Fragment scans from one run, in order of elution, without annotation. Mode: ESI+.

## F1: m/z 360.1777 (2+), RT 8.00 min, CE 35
strong (>30%): 70.040 342.166 127.035 351.171 342.668 308.135 351.673
medium (5-30%): 308.637 317.140 360.177 338.160 179.066 406.222 317.642

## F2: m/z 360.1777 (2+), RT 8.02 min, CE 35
strong (>30%): 70.040 342.166 127.035 351.172 178.288 308.136
medium (5-30%): 360.177 342.668 317.140 338.160 351.673 273.619 308.637 406.223

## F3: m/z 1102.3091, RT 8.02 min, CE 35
strong (>30%): 1102.308 416.213 178.284 178.294 1099.931 120.080 248.123
medium (5-30%): 136.075 147.076 1100.055 1097.801 1093.336 1074.369 1097.412

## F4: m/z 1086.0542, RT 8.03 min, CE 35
strong (>30%): 1086.047 288.155 120.080
medium (5-30%): 1083.798 136.075 1083.925 178.292 270.144 1084.054 1084.172 1084.300 129.102 416.213 1083.670

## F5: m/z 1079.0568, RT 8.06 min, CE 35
strong (>30%): 416.214 178.288 288.155 120.080 136.075 248.124 147.076
medium (5-30%): 702.341 1071.688 270.144 1071.385 1076.859 556.271 417.216

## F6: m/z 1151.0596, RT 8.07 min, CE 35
strong (>30%): 178.289 288.155 416.213
medium (5-30%): 120.080 1148.384 1143.331 136.075 1149.380 1147.860 1147.326 1148.798 147.076 248.124 702.340

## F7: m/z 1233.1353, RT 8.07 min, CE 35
strong (>30%): 1233.131 416.213 178.293 288.155 178.283
medium (5-30%): 270.144 136.075 120.080 1228.835 1229.119 1230.419 398.203 248.124 1229.046

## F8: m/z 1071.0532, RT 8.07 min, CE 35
strong (>30%): 288.155 120.080 1063.856 136.075 574.282
medium (5-30%): 149.618 149.608 270.144 1063.731 169.097 556.270 1066.684 149.628 1067.755

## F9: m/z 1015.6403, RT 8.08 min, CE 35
strong (>30%): 178.286 120.080 416.213 288.155 136.075
medium (5-30%): 270.144 1012.107 702.341 248.124 1011.872 147.076 178.296 1013.385 1010.652

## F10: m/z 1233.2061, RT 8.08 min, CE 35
strong (>30%): 178.292 288.155 416.213 178.282 248.124
medium (5-30%): 1225.980 702.341 120.080 1224.559 270.144 147.076 137.021 1223.849 136.075

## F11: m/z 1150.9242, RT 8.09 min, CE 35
strong (>30%): 416.213 178.285 288.155 178.294 120.080 1148.202 248.123 136.075 1143.111 1147.854 270.144 1147.056 1148.915
medium (5-30%): 1147.644

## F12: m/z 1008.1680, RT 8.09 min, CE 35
strong (>30%): 288.155 178.293 178.283 120.080 136.075 574.282 1003.823 270.144
medium (5-30%): 556.271 1001.220 1005.927 1005.520 169.097 120.065

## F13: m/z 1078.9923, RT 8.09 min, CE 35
strong (>30%): 416.214 288.155 120.080 136.075 248.124 1073.427 1074.926
medium (5-30%): 1075.553 270.145 147.076 702.339 1076.235 417.216 574.282

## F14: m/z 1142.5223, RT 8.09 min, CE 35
strong (>30%): 1142.523 288.155 178.292
medium (5-30%): 178.282 120.080 136.075 1132.908 169.097 1139.645 289.158 270.144 1134.516 1106.565 574.283

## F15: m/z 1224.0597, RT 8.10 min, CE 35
strong (>30%): 288.155 178.287 1224.068
medium (5-30%): 169.097 270.144 1220.694 120.080 1220.481 574.281 136.075 1207.120 1221.345 1220.855 1213.617

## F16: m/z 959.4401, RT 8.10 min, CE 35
strong (>30%): 120.080 136.075 416.214 178.283 178.293 288.155 957.717 956.909 556.272 574.281 702.341
medium (5-30%): 147.076 248.123 956.367

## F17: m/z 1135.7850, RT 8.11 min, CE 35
strong (>30%): 187.107 288.155 149.609 149.619 120.080 136.075 1134.242
medium (5-30%): 149.599 149.630 1132.843 1130.453 270.144

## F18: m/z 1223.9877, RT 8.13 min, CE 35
strong (>30%): 288.155
medium (5-30%): 120.080 1220.571 149.610 270.144 1219.852 169.097 1221.052 149.621 136.075 1219.986 1220.854 1219.618 289.159

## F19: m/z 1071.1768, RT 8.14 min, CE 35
strong (>30%): 288.155 178.290 120.080 1069.232 136.075
medium (5-30%): 574.281 270.144 1065.977 1067.769 816.408 1067.088 993.318

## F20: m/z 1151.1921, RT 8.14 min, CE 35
strong (>30%): 416.213 288.155 149.612 149.622 1149.660 120.080 1147.329 149.602 1148.132 136.075
medium (5-30%): 1145.373 147.076 1149.081 270.144

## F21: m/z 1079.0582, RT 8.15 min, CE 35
strong (>30%): 178.288 416.213 288.155 120.080 136.075
medium (5-30%): 1074.481 270.144 1077.427 702.340 248.123 1076.668 1077.056 147.076 1077.270

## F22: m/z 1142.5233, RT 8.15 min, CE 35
strong (>30%): 288.155 1142.531 149.617 149.607
medium (5-30%): 120.080 149.627 1140.403 136.075 270.144 169.097 149.597 1139.380 574.282 1139.208

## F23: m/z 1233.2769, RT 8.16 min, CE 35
strong (>30%): 178.288 416.213 288.155 1233.275
medium (5-30%): 1227.628 1226.543 1230.772 248.124 120.080 1228.703 270.144 1229.149 702.341 1230.917

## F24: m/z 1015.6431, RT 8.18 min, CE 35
strong (>30%): 178.291 416.214 288.155 120.080 1015.643 136.075 1008.759 1009.396 986.591
medium (5-30%): 147.076 993.505 1008.308 270.145 1013.590

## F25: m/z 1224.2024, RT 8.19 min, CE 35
strong (>30%): 288.155 178.289
medium (5-30%): 1221.911 169.097 120.080 1215.337 270.144 574.281 136.075 1218.055 289.159 1219.570 1203.771 1200.971

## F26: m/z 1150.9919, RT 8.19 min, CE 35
strong (>30%): 288.155 416.213 1148.659 248.124 120.080 136.075 702.340 1148.131
medium (5-30%): 147.076 270.144 1146.897 1145.330 178.285 1146.390

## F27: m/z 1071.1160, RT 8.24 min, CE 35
strong (>30%): 288.155 149.610 149.620 120.080 1067.964 136.075 149.600
medium (5-30%): 1063.898 1063.358 149.630 1068.685 1063.747 1051.463 1066.297

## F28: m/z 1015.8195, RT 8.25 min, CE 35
strong (>30%): 178.291 288.155 120.080 416.213 136.075 1013.644 1012.458
medium (5-30%): 1013.101 1009.041 1013.520 178.282 147.076 702.340 1013.321

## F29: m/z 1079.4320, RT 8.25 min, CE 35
strong (>30%): 416.214 288.155 1077.880 1077.120 149.616 120.080 136.075 149.606 1065.285 149.626 1076.844 1076.320 1074.681 702.341

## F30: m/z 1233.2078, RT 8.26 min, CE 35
strong (>30%): 1233.205 416.213 288.155 1230.244
medium (5-30%): 1229.268 178.286 1231.647 136.075 248.124 270.144 1229.992 1230.456 120.080 1228.048

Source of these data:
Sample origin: Homo sapiens
Acquired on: Thermo Orbitrap Fusion Lumos Tribrid
Study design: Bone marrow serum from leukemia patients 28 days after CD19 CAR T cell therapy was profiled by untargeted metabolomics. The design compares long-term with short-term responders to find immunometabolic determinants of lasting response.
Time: day 28 after CAR T infusion
Method: reversed-phase positive
Treatment: CD19 CAR T cell therapy
Material: bone marrow serum
Clinical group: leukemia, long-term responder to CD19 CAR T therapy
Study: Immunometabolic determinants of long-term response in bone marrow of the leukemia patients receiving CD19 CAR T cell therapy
